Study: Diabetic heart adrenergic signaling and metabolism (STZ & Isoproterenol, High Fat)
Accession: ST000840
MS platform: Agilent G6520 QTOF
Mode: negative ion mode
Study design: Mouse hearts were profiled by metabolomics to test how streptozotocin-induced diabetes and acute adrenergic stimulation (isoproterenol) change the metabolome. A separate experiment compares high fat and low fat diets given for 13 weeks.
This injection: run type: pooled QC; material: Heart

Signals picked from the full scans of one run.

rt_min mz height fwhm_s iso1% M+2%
7.77 232.991 8.3e2 28 - -
7.79 743.517 1.6e3 52 - -
7.79 120.034 1.5e3 21 - -
7.79 823.552 9.9e2 82 - -
7.80 165.046 1.7e3 15 - -
7.80 782.542 1.2e3 42 - -
7.80 208.062 9.7e2 43 - -
7.82 359.106 9.3e2 67 - -
7.82 806.504 8.9e2 15 - -
7.84 698.466 3.1e3 52 42 -
7.84 822.549 1.7e3 103 - -
7.84 693.428 1.4e3 52 - -
7.84 772.496 9.1e2 10 - -
7.85 847.586 1.1e3 34 - -
7.85 764.511 8.5e2 45 - -
7.85 247.036 8.5e2 64 - -
7.87 483.101 2.3e3 58 - -
7.87 672.452 1.0e3 26 - -
7.87 769.533 9.8e2 10 - -
7.87 731.468 9.1e2 22 - -
7.87 241.205 8.7e2 13 - -
7.87 572.273 8.5e2 21 - -
7.89 845.544 3.6e3 91 - -
7.89 303.221 2.1e3 43 - -
7.89 763.495 1.5e3 34 - -
7.89 796.517 1.2e3 60 - -
7.89 887.574 1.2e3 12 - -
7.89 142.045 1.1e3 9 - -
7.89 134.054 1.1e3 11 - -
7.89 451.239 8.7e2 11 - -
7.89 136.002 8.7e2 13 - -
7.89 196.066 8.3e2 24 - -
7.90 742.516 3.2e3 66 - -
7.90 871.514 1.8e3 62 54 -
7.90 757.528 1.8e3 51 - -
7.90 777.538 1.0e3 10 - -
7.90 289.047 9.4e2 51 - -
7.92 814.519 1.3e3 48 - -
7.93 149.054 3.5e3 14 16 -
7.93 726.485 1.1e3 59 - -
7.93 122.962 1.0e3 22 - -
7.93 858.512 9.8e2 39 - -
7.95 697.461 4.7e3 58 - -
7.95 120.034 1.2e3 21 - -
7.95 673.476 9.3e2 35 - -
7.95 855.529 9.0e2 54 - -
7.95 750.513 8.6e2 72 - -
7.97 93.030 1.8e3 95 - -
7.97 172.091 1.5e3 14 - -
7.97 116.957 1.0e3 45 - -
7.98 211.073 1.9e3 12 - -
7.98 407.211 1.6e3 13 - -
8.00 277.206 2.7e3 49 20 -
8.00 846.584 2.3e3 128 - -
8.00 154.940 1.6e3 88 - -
8.00 176.038 1.3e3 26 - -
8.02 723.476 2.0e3 66 63 -
8.02 800.518 1.5e3 57 - -
8.03 762.490 2.7e3 54 - -
8.05 768.522 3.2e3 110 - -
8.05 834.503 1.0e3 11 - -
8.05 727.489 9.4e2 9 - -
8.05 258.909 9.3e2 21 - -
8.07 172.950 1.9e3 151 - -
8.07 789.514 1.9e3 71 - -
8.07 802.530 1.3e3 48 - -
8.07 849.572 9.3e2 17 - -
8.08 801.522 9.1e2 56 - -
8.08 658.554 8.2e2 80 - -
8.10 363.191 1.4e3 18 - -
8.10 201.139 1.0e3 12 - -
8.10 258.912 9.3e2 26 - -
8.13 171.097 2.6e3 45 - -
8.13 343.163 2.1e3 14 26 -
8.13 539.122 1.5e3 30 46 -
8.13 253.207 1.3e3 72 - -
8.13 442.121 1.1e3 34 - -
8.15 596.507 3.8e3 38 - -
8.15 147.039 1.3e3 15 - -
8.15 176.037 1.3e3 21 - -
8.17 514.268 4.7e3 16 30 12
8.17 395.376 8.8e2 34 - -
8.18 869.552 1.3e3 20 - -
8.18 769.529 1.1e3 26 - -
8.18 145.081 1.1e3 12 - -
8.20 285.089 2.7e3 179 - -
8.22 597.509 1.7e3 37 - -
8.23 182.040 2.6e3 28 - -
8.23 146.019 8.4e2 69 - -
8.25 183.955 3.0e3 17 - -
8.25 832.491 2.7e3 37 - -
8.25 319.164 2.1e3 15 - -
8.25 442.118 9.5e2 26 - -
8.27 329.228 2.3e3 23 25 -
8.27 328.951 1.8e3 15 - -
8.27 789.509 1.1e3 12 - -
8.27 165.046 1.1e3 12 - -
8.27 309.264 9.7e2 23 - -
8.27 258.160 8.3e2 10 - -
8.28 806.485 1.7e3 29 - -
